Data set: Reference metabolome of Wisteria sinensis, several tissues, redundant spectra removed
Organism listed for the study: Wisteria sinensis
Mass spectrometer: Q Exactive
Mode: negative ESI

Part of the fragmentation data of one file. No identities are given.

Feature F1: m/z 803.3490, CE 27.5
96.9588 324
223.0602 47
284.0324 168
285.0401 1000
286.0437 64
803.3481 282

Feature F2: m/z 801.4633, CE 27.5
59.0125 60
61.9870 1000
71.0124 65
89.0229 68
197.1175 235
201.1132 249
209.1176 608
227.1287 80
235.0814 69
253.0922 162
277.2172 606
278.2213 70
289.1812 320
293.2124 323

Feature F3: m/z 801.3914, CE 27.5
59.0125 737
71.0125 707
89.0231 435
101.0232 361
113.0232 252
171.1017 503
211.1333 267
233.1541 619
249.1492 306
397.1349 286
403.2489 459
421.2602 277
783.3805 1000
801.3914 869

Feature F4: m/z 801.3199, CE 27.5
59.0125 58
71.0126 84
85.0282 61
108.0205 630
109.0284 382
152.0106 713
153.0184 548
177.0185 300
315.0721 1000
316.0757 61
339.0721 403
383.0620 373
401.0724 229
801.3172 139

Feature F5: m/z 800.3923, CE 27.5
61.9870 1000

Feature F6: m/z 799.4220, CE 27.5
75.0074 179
78.9577 718
80.9638 134
96.9684 156
125.0961 52
152.9947 151
201.1124 470
209.1176 487
211.1329 57
241.0112 339
255.2323 366
277.2174 103
781.4088 88
799.4224 1000

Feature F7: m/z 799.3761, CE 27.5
59.0125 384
71.0125 378
89.0231 224
101.0232 231
113.0234 151
125.0234 253
125.0961 132
168.0054 230
231.1380 197
331.0668 361
383.2228 112
401.2329 153
781.3644 1000
782.3671 154

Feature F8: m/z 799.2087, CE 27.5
59.0125 307
71.0125 177
96.9588 265
108.0204 685
109.0284 265
119.0491 346
137.0235 242
145.0286 593
152.0105 1000
153.0184 402
163.0392 274
315.0721 231
461.1075 184
623.1608 530

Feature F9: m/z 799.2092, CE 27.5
108.0205 634
109.0286 192
117.0334 174
119.0492 291
145.0285 812
152.0106 1000
153.0186 341
160.0158 135
163.0392 229
307.0825 103
461.1081 220
475.1242 158
623.1619 319
799.2062 452

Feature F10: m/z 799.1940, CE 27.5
59.0125 401
71.0126 48
91.0176 100
93.0333 258
119.0128 51
121.0284 129
137.0234 410
151.0391 1000
269.0454 51
281.0666 181
323.0779 59

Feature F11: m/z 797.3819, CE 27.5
59.0125 1000
71.0125 459
73.0282 125
85.0282 214
89.0231 121
101.0232 242
113.0233 239
125.0234 170
463.3277 115
589.3593 246
607.3698 656
625.3806 244
649.3803 164
667.3910 337

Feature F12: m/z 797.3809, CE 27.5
59.0125 1000
71.0125 370
73.0281 92
83.0126 88
85.0282 186
101.0232 194
113.0233 185
125.0234 185
463.3270 86
589.3585 240
607.3694 548
625.3799 202
649.3801 128
667.3904 244

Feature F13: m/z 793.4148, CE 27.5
59.0125 140
71.0125 248
171.1018 527
199.0967 290
201.1126 433
207.1024 211
225.1125 385
253.0920 155
277.2170 1000
435.1880 76
461.2020 161
621.2729 233
721.4183 109
757.4410 132

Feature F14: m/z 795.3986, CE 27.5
59.0125 1000
141.0159 595
255.2322 66
337.2357 50
397.1347 105

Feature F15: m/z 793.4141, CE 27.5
59.0125 146
71.0125 261
171.1017 285
199.0969 238
201.1126 286
207.1018 179
225.1124 247
235.0817 77
253.0923 118
277.2172 1000
278.2199 92
721.4224 77
739.4244 69
757.4358 108

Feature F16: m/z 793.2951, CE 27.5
73.0281 48
99.9245 99
116.9274 1000
117.0182 103
117.9275 44

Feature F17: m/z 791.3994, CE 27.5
59.0124 174
61.9870 167
71.0125 183
96.9588 198
116.9273 151
171.1014 157
209.1178 1000
211.1334 208
227.1289 258
253.0922 314
291.1962 198
309.2069 786
310.2111 124
791.3976 485

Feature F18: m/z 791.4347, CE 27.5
59.0125 510
61.9869 579
67.0275 219
78.9579 307
211.1329 821
232.8145 231
253.0915 362
277.2165 365
291.1947 257
293.2111 1000
447.2238 390
791.4352 772

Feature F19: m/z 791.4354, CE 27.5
65.9753 72
105.9030 73
209.1177 1000
227.1293 202
235.0929 85
253.0937 126
277.2179 816
454.1572 96
493.1473 97
791.4295 155

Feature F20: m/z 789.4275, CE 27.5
59.0125 204
71.0126 172
93.0333 159
96.9589 214
99.0076 195
109.0284 412
137.0234 252
153.0184 751
181.1228 162
207.1022 257
225.1127 370
243.1235 186
285.0405 172
789.4274 1000

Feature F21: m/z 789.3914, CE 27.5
59.0125 1000
71.0125 139
85.0282 73
101.0232 89
113.0232 78
149.0234 217
161.0447 55
164.0470 141
175.0030 65
190.0263 145
205.0500 140
223.0605 321
331.1753 113
373.1868 103

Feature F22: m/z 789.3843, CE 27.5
61.9871 368
71.0125 240
78.9577 136
88.9867 121
96.9590 537
171.1015 190
209.1177 1000
225.1127 155
227.1291 241
253.0922 170
289.1811 194
291.1966 130
307.1901 315
789.3744 264

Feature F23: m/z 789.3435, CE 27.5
59.0125 80
71.0124 47
99.0187 91
140.0329 87
141.0407 1000
150.0312 70
165.0547 74
195.0658 49
303.0944 549
371.0840 315
537.2028 40
789.3425 84

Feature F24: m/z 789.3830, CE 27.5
59.0124 257
61.9869 208
71.0124 370
78.9576 176
88.9868 243
96.9588 1000
171.1016 222
209.1178 375
211.1330 182
225.1126 301
291.1964 191
309.2076 349
753.4056 182
789.3796 439

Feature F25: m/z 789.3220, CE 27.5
96.9589 1000

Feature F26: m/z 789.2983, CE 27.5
61.9869 275
68.9944 902
71.0125 445
103.9189 584
104.9269 488
112.9845 1000
113.0233 521
114.9477 490
158.9375 239
184.9536 281
409.0073 263
469.0655 425
483.0438 738
729.2780 817

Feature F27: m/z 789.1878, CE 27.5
59.0125 55
71.0125 80
85.0282 54
96.9589 72
108.0204 720
109.0285 308
135.0077 60
152.0105 808
153.0184 413
177.0184 315
315.0720 1000
339.0716 511
383.0617 316
401.0721 263

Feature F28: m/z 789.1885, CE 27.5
65.0383 41
96.9589 46
109.0283 459
135.0077 139
153.0183 1000
315.0720 129
383.0625 40

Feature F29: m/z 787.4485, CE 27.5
59.0125 112
71.0126 250
96.9589 69
163.1120 68
169.1227 141
171.1019 192
197.1178 191
209.1177 1000
227.1284 146
253.0929 161
289.1823 74
291.1970 202
307.1906 70
309.2070 457

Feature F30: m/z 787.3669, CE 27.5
59.0124 347
61.9870 1000
71.0124 347
78.9575 430
87.0074 319
88.9869 178
171.1018 269
197.1179 261
209.1175 411
225.1120 234
227.1283 151
253.0913 180
291.1965 301
309.2064 181

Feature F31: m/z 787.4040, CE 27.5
59.0125 527
61.9870 818
71.0124 831
78.9575 572
171.1012 506
183.1379 1000
207.1018 728
209.1179 534
211.1335 857
223.1339 695
225.1124 567
253.0925 775
309.2059 828
787.4039 566

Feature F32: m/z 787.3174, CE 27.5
59.0125 623
71.0125 358
73.0282 215
89.0231 100
96.9588 446
101.0231 264
113.0232 199
135.0442 197
161.0446 170
163.0391 919
178.0626 565
193.0863 388
209.0813 1000
389.1605 122

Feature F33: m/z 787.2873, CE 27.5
59.0125 752
71.0125 283
75.0075 239
85.0282 408
87.0074 186
93.0333 159
95.0126 83
99.0074 163
113.0232 257
173.0447 74
191.0553 804
249.0617 199
267.0721 152
787.2860 1000

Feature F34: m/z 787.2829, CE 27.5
71.0126 132
121.0284 174
135.0443 121
149.0235 805
150.0315 259
164.0471 519
165.0548 262
175.0027 252
190.0264 485
195.0655 167
205.0500 404
223.0608 1000
535.1962 146
787.2806 174

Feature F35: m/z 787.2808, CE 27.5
59.0125 1000
71.0125 442
73.0282 518
83.0125 160
85.0281 62
89.0231 105
101.0232 468
113.0232 149
135.0442 78
149.0237 82
151.0026 69
161.0446 100
285.0403 413
535.1971 160

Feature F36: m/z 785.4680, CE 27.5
59.0125 67
61.9870 381
71.0124 45
185.1174 285
209.1178 69
211.1333 489
235.0816 62
253.0914 75
277.2170 1000
278.2204 129

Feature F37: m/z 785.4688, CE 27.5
59.0125 168
169.1225 44
197.1176 1000
198.1210 40
253.0921 54
277.2171 502
278.2205 42
433.2068 88

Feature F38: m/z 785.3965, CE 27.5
59.0125 365
71.0125 326
85.0282 96
87.0075 96
89.0232 272
101.0232 205
113.0232 108
179.0551 94
325.2536 69
369.2431 82
387.2539 207
397.1349 129
405.2644 398
785.3961 1000

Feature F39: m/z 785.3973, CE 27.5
59.0125 348
71.0125 369
85.0282 80
87.0076 93
89.0232 272
101.0232 207
113.0233 112
179.0552 92
359.2598 67
369.2444 96
387.2542 203
397.1348 133
405.2644 376
785.3968 1000

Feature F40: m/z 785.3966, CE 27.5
59.0125 398
71.0125 341
85.0283 86
87.0075 85
89.0232 264
101.0232 187
113.0233 109
125.0233 69
179.0554 102
369.2433 86
387.2538 206
397.1348 115
405.2643 404
785.3961 1000

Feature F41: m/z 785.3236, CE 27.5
93.0333 486
137.0234 1000
299.0769 47

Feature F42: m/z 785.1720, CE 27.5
121.0284 1000
197.1175 44
209.0448 679
313.0714 42
401.0870 111

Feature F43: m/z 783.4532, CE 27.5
59.0125 72
69.9409 50
71.0124 47
80.9638 105
199.1329 57
209.1175 648
227.1280 148
235.0822 53
253.0927 80
277.2169 1000
278.2209 83

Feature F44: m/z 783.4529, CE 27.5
59.0125 316
71.0124 57
141.1273 40
169.1224 116
185.1175 210
199.1333 496
209.1176 130
227.1282 428
253.0928 72
277.2171 1000
278.2206 94
445.2071 47

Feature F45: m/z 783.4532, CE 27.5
59.0125 98
125.0233 41
183.1387 70
195.1380 45
209.1176 177
211.1333 1000
212.1369 46
235.0815 53
253.0921 122
275.2012 57
277.2162 159
293.2122 610
294.2158 48
447.2209 81

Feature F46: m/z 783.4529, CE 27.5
59.0125 126
61.9870 43
71.0125 47
80.9639 92
209.1176 646
227.1283 121
235.0820 64
253.0926 83
277.2170 1000
278.2206 100

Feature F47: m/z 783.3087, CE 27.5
59.0124 76
61.9870 83
71.0124 68
85.0282 51
108.0204 616
109.0285 303
152.0105 709
153.0184 357
177.0185 301
315.0720 1000
316.0751 58
339.0717 475
383.0613 319
401.0719 251

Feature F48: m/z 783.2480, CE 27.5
59.0125 1000
96.9920 67
141.0173 73
209.1179 144
277.2161 179
481.1517 289
495.1653 108
540.1639 88
555.1868 357
572.1528 203
641.2243 294
642.2255 82
701.2458 995
702.2484 273

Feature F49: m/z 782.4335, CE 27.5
61.9870 1000

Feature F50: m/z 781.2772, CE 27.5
59.0125 509
71.0125 375
75.0074 194
85.0281 346
87.0074 187
89.0233 106
95.0127 85
99.0077 120
113.0232 427
249.0618 165
267.0716 178
285.0406 212
447.0940 139
781.2778 1000

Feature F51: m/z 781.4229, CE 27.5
59.0126 155
61.9870 56
71.0126 98
85.0283 52
88.9868 404
89.0234 117
96.9591 97
101.0234 76
183.1383 62
209.1178 909
211.1335 1000
227.1289 166
253.0925 86
447.2240 65

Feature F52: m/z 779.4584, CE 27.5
59.0125 220
71.0125 40
195.1384 96
205.1228 103
223.1334 1000
224.1370 49
253.0926 90
277.2170 776
278.2206 58
459.2232 130

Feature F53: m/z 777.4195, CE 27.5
201.1123 418
209.1175 682
210.1207 42
227.1272 114
235.0810 94
253.0923 149
277.2171 1000
278.2210 104
445.2061 52
513.3075 89
777.4285 174

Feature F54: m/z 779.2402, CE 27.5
59.0125 885
71.0125 223
73.0281 254
83.0125 69
89.0230 70
101.0232 197
113.0234 85
149.0447 45
161.0445 76
268.0374 1000
269.0446 345
431.0979 876
432.1006 75

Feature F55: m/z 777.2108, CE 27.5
99.0188 102
109.0284 43
135.0077 67
140.0329 102
141.0407 1000
153.0184 101
303.0945 458
371.0841 424

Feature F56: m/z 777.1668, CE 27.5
133.0284 127
135.0077 81
151.0027 54
153.0184 64
285.0403 1000
286.0437 71
339.0719 107

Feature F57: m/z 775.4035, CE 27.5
59.0124 98
61.9870 133
71.0124 81
78.9577 104
96.9589 1000
98.9546 431
98.9629 91
101.0233 108
209.1177 639
211.1335 148
227.1290 165
253.0923 105
293.2114 388
775.4099 233

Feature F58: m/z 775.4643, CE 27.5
96.9589 1000

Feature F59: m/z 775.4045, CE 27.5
59.0125 46
61.9870 54
71.0125 44
78.9577 85
96.9589 1000
116.9275 44
171.1011 43
197.1170 46
211.1335 221
291.1975 49
293.2126 43
309.2059 121
775.4103 94

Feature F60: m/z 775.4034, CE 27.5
71.0125 48
171.1016 855
201.1122 54
207.1018 67
225.1125 411
235.0818 115
253.0917 123
277.2169 1000
278.2202 94
407.1913 61
443.1881 89
461.2026 103
721.4166 238

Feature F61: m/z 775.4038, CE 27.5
59.0124 190
61.9869 410
78.9576 238
96.9589 694
98.9545 135
171.1021 175
209.1179 1000
211.1319 202
227.1278 279
253.0924 442
293.2120 992
309.2090 158
331.1677 126
775.4081 453

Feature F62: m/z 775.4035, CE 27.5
61.9869 86
109.0645 90
171.1011 169
199.0968 370
201.1122 87
207.1020 467
225.1125 448
253.0916 184
277.2169 1000
435.1867 110
461.2013 145
695.3988 419
721.4145 418
775.4022 162

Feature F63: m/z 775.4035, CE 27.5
59.0125 58
61.9869 62
171.1016 295
199.0963 166
207.1021 246
225.1127 535
235.0811 97
253.0915 151
277.2170 1000
278.2211 82
443.1931 83
461.2031 165
695.4009 320
721.4167 294

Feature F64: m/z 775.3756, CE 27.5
59.0125 320
71.0125 80
101.0232 78
113.0232 42
389.1817 1000
390.1855 82

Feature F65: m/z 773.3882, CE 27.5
59.0125 427
61.9869 219
71.0125 222
78.9577 431
96.9591 1000
116.9272 196
118.9682 363
155.1070 190
157.1009 187
171.1012 248
209.1167 270
211.1340 453
289.1806 190
324.2222 186

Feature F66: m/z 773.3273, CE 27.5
96.9589 1000

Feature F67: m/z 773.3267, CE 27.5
96.9589 1000

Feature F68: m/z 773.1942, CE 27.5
93.0334 551
135.0079 43
137.0235 1000
153.0185 41
299.0773 50

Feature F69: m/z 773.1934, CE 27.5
93.0334 58
108.0205 105
109.0286 57
133.0284 63
137.0235 72
152.0106 158
153.0184 113
175.0391 50
285.0403 1000
286.0438 67
435.0934 65
597.1456 95
611.1395 125
773.1895 168

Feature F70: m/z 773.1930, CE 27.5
59.0125 59
71.0124 53
93.0333 549
96.9588 73
137.0234 1000
141.0407 110
209.1179 47
227.1280 40
299.0780 42
303.0939 47
327.2176 41

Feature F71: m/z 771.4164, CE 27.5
96.9589 127
99.0076 224
163.1119 186
171.1019 264
181.1224 260
197.1177 186
199.1333 133
207.1019 335
209.1174 144
225.1126 499
243.1235 201
291.1964 116
309.2068 215
771.4160 1000

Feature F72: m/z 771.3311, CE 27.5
59.0125 81
61.9870 163
71.0125 49
96.9588 114
99.0188 112
140.0330 94
141.0408 1000
209.1179 77
303.0944 549
371.0840 315
771.3260 58

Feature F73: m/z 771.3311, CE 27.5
59.0125 81
61.9870 163
71.0125 49
96.9588 114
99.0188 112
140.0330 94
141.0408 1000
209.1179 77
303.0944 549
371.0840 315
771.3260 58

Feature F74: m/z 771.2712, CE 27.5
59.0125 396
71.0125 329
85.0282 166
109.0283 570
125.0234 375
135.0076 192
149.9948 178
153.0183 1000
168.0054 381
315.0724 180
331.0668 761
667.3887 291
685.3991 171
771.2715 272

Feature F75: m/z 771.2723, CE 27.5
59.0125 65
124.0155 117
125.0233 498
149.9948 226
168.0055 563
169.0129 65
255.0293 78
283.0247 73
284.0324 67
285.0401 120
313.0574 87
331.0667 1000
399.0562 208
771.2706 247

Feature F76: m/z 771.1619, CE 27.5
57.0333 60
71.0125 55
85.0282 382
111.0077 203
129.0185 104
205.0347 238
223.0454 1000
385.0773 42

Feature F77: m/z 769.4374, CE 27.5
59.0125 45
71.0125 61
83.0489 47
197.1178 61
209.1176 1000
210.1210 54
227.1279 120
253.0923 89
277.2169 649
278.2201 49
737.4113 121
769.4373 57

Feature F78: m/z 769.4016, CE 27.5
59.0125 94
69.0333 62
71.0125 102
101.0231 66
171.1017 145
179.1070 101
197.1176 872
209.1178 176
225.1128 90
253.0926 79
289.1805 79
291.1964 75
309.2068 61
769.4012 1000

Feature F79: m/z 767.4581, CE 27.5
59.0125 131
183.1381 62
211.1332 1000
212.1368 49
253.0925 53
277.2170 487
447.2227 73

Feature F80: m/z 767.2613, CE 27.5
57.0333 82
59.0125 566
71.0125 380
72.9918 128
75.0074 242
85.0282 401
87.0074 141
89.0231 96
95.0125 88
99.0075 153
113.0233 442
249.0615 160
267.0720 420
767.2609 1000

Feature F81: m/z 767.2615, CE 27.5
57.0332 68
59.0125 425
71.0125 308
72.9918 74
75.0074 203
85.0282 276
87.0074 103
95.0126 58
99.0075 131
113.0233 321
249.0611 189
267.0720 296
749.2521 60
767.2611 1000

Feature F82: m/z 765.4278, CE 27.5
59.0125 73
183.1382 58
211.1332 1000
212.1367 43
447.2229 111

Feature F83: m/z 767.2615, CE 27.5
57.0332 54
59.0125 402
71.0125 275
72.9918 64
75.0074 192
85.0282 270
87.0074 102
89.0232 58
95.0128 67
99.0075 112
113.0232 286
249.0613 162
267.0720 251
767.2611 1000

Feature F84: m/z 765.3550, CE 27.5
59.0125 538
71.0125 473
85.0282 120
89.0231 340
101.0233 351
113.0233 163
119.0337 118
137.0235 151
209.1175 348
245.1908 226
289.1808 967
307.1912 1000
397.1352 592
415.1459 544

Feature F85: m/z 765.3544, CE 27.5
60.9918 161
87.0075 115
88.0027 100
88.9867 1000
89.0231 654
397.1350 44

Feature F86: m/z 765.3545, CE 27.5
60.9918 172
71.0125 42
88.0028 47
88.9867 1000
89.0231 232
207.1020 48

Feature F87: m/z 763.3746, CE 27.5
87.0075 1000
88.0027 75

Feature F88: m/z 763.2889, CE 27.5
59.0125 127
71.0125 143
75.0074 99
85.0282 141
99.0078 94
99.0187 159
113.0233 140
140.0329 129
141.0408 956
165.1277 82
183.1383 296
267.0722 67
303.0957 60
763.2884 1000

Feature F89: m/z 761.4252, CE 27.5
59.0125 134
146.1085 101
185.1176 335
201.9710 89
211.1337 290
258.2286 94
277.2171 1000
353.8257 114
707.4382 120
761.4334 273

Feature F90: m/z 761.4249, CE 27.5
59.0126 418
62.0563 184
107.9213 242
108.0283 193
141.1726 204
185.1175 921
211.1335 952
277.2172 1000
447.2213 305
705.6795 262
761.4303 460

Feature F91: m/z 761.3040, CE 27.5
175.0391 142
180.0421 102
189.0551 69
190.0628 192
191.0706 123
193.0499 144
194.0578 73
205.0864 182
207.0657 68
208.0735 134
359.1499 1000
360.1531 82
389.1605 121
599.2498 314
